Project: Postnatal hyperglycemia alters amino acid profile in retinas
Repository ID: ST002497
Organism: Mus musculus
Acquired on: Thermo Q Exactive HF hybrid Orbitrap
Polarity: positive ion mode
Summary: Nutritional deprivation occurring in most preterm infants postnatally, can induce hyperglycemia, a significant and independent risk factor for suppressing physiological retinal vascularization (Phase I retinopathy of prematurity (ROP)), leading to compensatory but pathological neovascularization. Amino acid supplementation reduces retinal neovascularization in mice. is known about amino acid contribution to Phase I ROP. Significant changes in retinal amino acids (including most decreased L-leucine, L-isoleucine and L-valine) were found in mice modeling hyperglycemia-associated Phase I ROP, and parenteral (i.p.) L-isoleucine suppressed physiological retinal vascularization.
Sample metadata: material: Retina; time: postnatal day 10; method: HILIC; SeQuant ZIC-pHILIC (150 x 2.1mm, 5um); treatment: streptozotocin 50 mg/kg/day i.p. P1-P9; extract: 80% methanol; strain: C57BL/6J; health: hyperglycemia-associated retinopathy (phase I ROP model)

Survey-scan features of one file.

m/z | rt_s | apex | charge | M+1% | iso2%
388.2534 | 188 | 2.5e5 | - | - | -
214.0904 | 188 | 1.9e5 | - | - | -
136.0868 | 188 | 1.1e5 | - | - | -
157.1697 | 188 | 9.2e4 | - | - | -
133.0793 | 188 | 8.3e4 | - | - | -
142.1225 | 188 | 5.1e4 | - | - | -
412.3051 | 188 | 5.0e4 | - | - | -
230.1859 | 188 | 3.8e4 | - | - | -
86.0970 | 188 | 3.8e4 | - | - | -
182.0809 | 189 | 1.5e5 | - | - | -
209.1168 | 189 | 1.3e5 | - | - | -
256.0962 | 189 | 9.2e4 | - | - | -
211.1438 | 189 | 9.0e4 | - | - | -
117.0912 | 189 | 8.8e4 | - | - | -
288.1435 | 189 | 7.8e4 | - | - | -
229.1177 | 189 | 6.8e4 | - | - | -
244.1539 | 189 | 6.5e4 | - | - | -
371.2533 | 189 | 6.5e4 | - | - | -
186.0944 | 189 | 6.4e4 | - | - | -
157.0972 | 189 | 6.2e4 | - | - | -
223.1537 | 189 | 5.9e4 | - | - | -
260.1422 | 189 | 5.2e4 | - | - | -
276.1800 | 189 | 5.0e4 | - | - | -
115.0756 | 189 | 4.4e4 | - | - | -
123.1170 | 189 | 4.1e4 | - | - | -
538.2808 | 189 | 3.0e4 | - | - | -
190.0893 | 190 | 3.4e5 | - | - | -
131.1179 | 190 | 2.5e5 | - | - | -
128.1070 | 190 | 2.0e5 | - | - | -
145.0428 | 190 | 1.8e5 | - | - | -
180.1016 | 190 | 1.8e5 | - | - | -
533.3251 | 190 | 1.7e5 | 1 | 25 | -
164.0737 | 190 | 1.5e5 | - | - | -
187.0533 | 190 | 1.1e5 | - | - | -
248.1276 | 190 | 8.8e4 | - | - | -
203.1387 | 190 | 8.2e4 | - | - | -
227.1272 | 190 | 7.6e4 | - | - | -
218.1316 | 190 | 6.5e4 | - | - | -
114.0552 | 190 | 5.9e4 | - | - | -
247.1534 | 190 | 5.1e4 | - | - | -
229.0856 | 190 | 4.3e4 | - | - | -
199.0533 | 190 | 4.0e4 | - | - | -
142.0974 | 192 | 2.0e5 | - | - | -
184.1078 | 192 | 1.8e5 | - | - | -
187.1075 | 192 | 1.8e5 | - | - | -
386.2895 | 192 | 1.3e5 | - | - | -
323.1087 | 192 | 1.3e5 | - | - | -
245.1855 | 192 | 8.1e4 | - | - | -
232.1539 | 192 | 6.9e4 | - | - | -
327.2008 | 192 | 6.3e4 | - | - | -
165.1385 | 192 | 5.5e4 | - | - | -
403.7050 | 192 | 5.1e4 | - | - | -
221.1280 | 192 | 4.9e4 | - | - | -
169.1333 | 192 | 4.7e4 | - | - | -
326.2168 | 192 | 4.6e4 | - | - | -
328.2476 | 192 | 4.0e4 | - | - | -
229.1002 | 192 | 3.8e4 | - | - | -
165.0307 | 192 | 3.8e4 | - | - | -
335.2209 | 192 | 3.4e4 | - | - | -
306.1363 | 192 | 3.3e4 | - | - | -
271.1760 | 192 | 3.2e4 | - | - | -
151.1228 | 193 | 2.1e5 | - | - | -
190.1435 | 193 | 1.3e5 | - | - | -
201.1342 | 193 | 1.0e5 | - | - | -
284.1461 | 193 | 7.7e4 | - | - | -
243.1445 | 193 | 7.2e4 | - | - | -
218.0954 | 193 | 6.7e4 | - | - | -
388.3051 | 193 | 6.7e4 | - | - | -
230.1747 | 193 | 6.7e4 | - | - | -
219.1123 | 193 | 6.3e4 | - | - | -
257.1489 | 193 | 5.4e4 | - | - | -
204.1161 | 193 | 5.4e4 | - | - | -
104.1074 | 193 | 4.9e4 | - | - | -
184.1329 | 193 | 4.3e4 | - | - | -
212.1641 | 193 | 3.8e4 | - | - | -
229.1430 | 193 | 3.5e4 | - | - | -
274.1100 | 193 | 3.4e4 | - | - | -
316.2476 | 195 | 3.7e5 | 1 | 18 | -
140.0817 | 195 | 3.3e5 | - | - | -
101.0714 | 195 | 2.8e5 | - | - | -
110.0717 | 195 | 2.6e5 | - | - | -
84.0562 | 195 | 2.1e5 | - | - | -
172.1329 | 195 | 1.9e5 | - | - | -
384.2739 | 195 | 1.8e5 | 1 | 30 | -
97.0766 | 195 | 1.7e5 | - | - | -
125.0824 | 195 | 1.1e5 | - | - | -
168.0688 | 195 | 1.1e5 | - | - | -
111.1172 | 195 | 1.1e5 | - | - | -
212.1389 | 195 | 1.0e5 | - | - | -
166.0973 | 195 | 1.0e5 | - | - | -
154.0972 | 195 | 1.0e5 | - | - | -
158.1174 | 195 | 9.8e4 | - | - | -
113.0713 | 195 | 9.4e4 | - | - | -
183.1126 | 195 | 6.1e4 | - | - | -
85.0766 | 195 | 5.9e4 | - | - | -
204.1017 | 195 | 5.1e4 | - | - | -
255.0251 | 195 | 5.0e4 | - | - | -
270.2170 | 195 | 3.4e4 | - | - | -
218.0842 | 196 | 4.0e5 | - | - | -
222.1121 | 196 | 2.9e5 | - | - | -
276.1224 | 196 | 2.5e5 | - | - | -
167.1065 | 196 | 2.5e5 | - | - | -
107.0495 | 196 | 2.2e5 | - | - | -
216.0686 | 196 | 2.2e5 | - | - | -
283.1746 | 196 | 1.9e5 | - | - | -
199.1074 | 196 | 1.9e5 | - | - | -
387.7189 | 196 | 1.8e5 | 2 | 34 | -
314.2319 | 196 | 1.8e5 | - | - | -
119.0639 | 196 | 1.7e5 | - | - | -
177.1119 | 196 | 1.6e5 | - | - | -
185.1170 | 196 | 1.6e5 | - | - | -
282.1905 | 196 | 1.5e5 | - | - | -
197.1169 | 196 | 1.3e5 | - | - | -
222.0912 | 196 | 1.2e5 | - | - | -
184.0603 | 196 | 1.1e5 | - | - | -
109.1015 | 196 | 1.1e5 | - | - | -
272.1599 | 196 | 1.0e5 | - | - | -
290.1592 | 196 | 1.0e5 | - | - | -
156.1018 | 196 | 1.0e5 | - | - | -
170.0810 | 196 | 9.7e4 | - | - | -
278.1050 | 196 | 9.2e4 | - | - | -
225.9987 | 196 | 8.9e4 | - | - | -
209.1381 | 196 | 8.9e4 | - | - | -
233.1379 | 196 | 8.2e4 | - | - | -
264.0220 | 196 | 8.0e4 | - | - | -
212.0195 | 196 | 7.6e4 | - | - | -
215.1276 | 196 | 7.3e4 | - | - | -
233.0951 | 196 | 6.9e4 | - | - | -
141.0909 | 196 | 6.8e4 | - | - | -
256.1651 | 196 | 6.6e4 | - | - | -
383.7338 | 196 | 6.5e4 | 2 | 43 | -
302.2319 | 196 | 6.4e4 | - | - | -
198.1121 | 196 | 5.9e4 | - | - | -
230.1319 | 196 | 5.8e4 | - | - | -
215.1749 | 196 | 5.8e4 | - | - | -
179.1065 | 196 | 5.4e4 | - | - | -
318.1364 | 196 | 5.0e4 | - | - | -
173.1169 | 196 | 4.8e4 | - | - | -
143.0815 | 196 | 4.7e4 | - | - | -
213.1230 | 196 | 4.7e4 | - | - | -
204.0685 | 196 | 4.5e4 | - | - | -
102.0918 | 196 | 4.3e4 | - | - | -
342.2381 | 196 | 4.2e4 | - | - | -
125.0962 | 196 | 4.0e4 | - | - | -
382.2582 | 196 | 3.9e4 | - | - | -
181.0968 | 196 | 3.9e4 | - | - | -
189.1230 | 196 | 3.5e4 | - | - | -
195.1014 | 196 | 3.5e4 | - | - | -
107.0859 | 196 | 3.1e4 | - | - | -
229.1543 | 197 | 3.7e5 | 1 | 11 | -
360.2737 | 197 | 3.4e5 | 1 | 18 | -
180.0808 | 197 | 2.6e5 | - | - | -
166.0861 | 197 | 2.4e5 | - | - | -
120.0809 | 197 | 2.3e5 | - | - | -
244.1650 | 197 | 2.2e5 | - | - | -
220.0964 | 197 | 2.0e5 | - | - | -
230.1494 | 197 | 2.0e5 | - | - | -
358.2581 | 197 | 2.0e5 | - | - | -
251.1385 | 197 | 1.9e5 | - | - | -
279.1332 | 197 | 1.7e5 | - | - | -
204.1227 | 197 | 1.6e5 | - | - | -
201.1593 | 197 | 1.5e5 | - | - | -
169.0858 | 197 | 1.4e5 | - | - | -
206.0842 | 197 | 1.3e5 | - | - | -
201.1118 | 197 | 1.2e5 | - | - | -
196.0965 | 197 | 1.2e5 | - | - | -
251.1482 | 197 | 1.2e5 | - | - | -
342.2632 | 197 | 1.2e5 | - | - | -
282.1364 | 197 | 1.1e5 | - | - | -
220.0634 | 197 | 1.1e5 | - | - | -
231.1699 | 197 | 1.0e5 | - | - | -
285.1327 | 197 | 1.0e5 | - | - | -
285.1691 | 197 | 8.6e4 | - | - | -
95.0860 | 197 | 8.5e4 | - | - | -
171.1015 | 197 | 8.0e4 | - | - | -
219.1223 | 197 | 8.0e4 | - | - | -
173.1283 | 197 | 7.5e4 | - | - | -
216.1590 | 197 | 7.4e4 | - | - | -
277.0939 | 197 | 7.4e4 | - | - | -
111.0808 | 197 | 6.8e4 | - | - | -
188.1390 | 197 | 6.5e4 | - | - | -
236.1487 | 197 | 6.3e4 | - | - | -
153.0907 | 197 | 6.2e4 | - | - | -
263.1384 | 197 | 6.1e4 | - | - | -
202.1434 | 197 | 5.7e4 | - | - | -
198.1486 | 197 | 5.6e4 | - | - | -
213.1117 | 197 | 5.6e4 | - | - | -
170.1173 | 197 | 5.2e4 | - | - | -
101.0602 | 197 | 5.0e4 | - | - | -
165.0909 | 197 | 5.0e4 | - | - | -
199.0961 | 197 | 5.0e4 | - | - | -
245.1490 | 197 | 4.8e4 | - | - | -
258.1443 | 197 | 4.5e4 | - | - | -
326.9792 | 197 | 4.4e4 | - | - | -
356.2422 | 197 | 4.1e4 | - | - | -
262.1103 | 197 | 4.0e4 | - | - | -
281.1590 | 197 | 3.8e4 | - | - | -
252.1224 | 197 | 3.4e4 | - | - | -
224.0719 | 197 | 3.2e4 | - | - | -
202.1545 | 199 | 1.1e5 | - | - | -
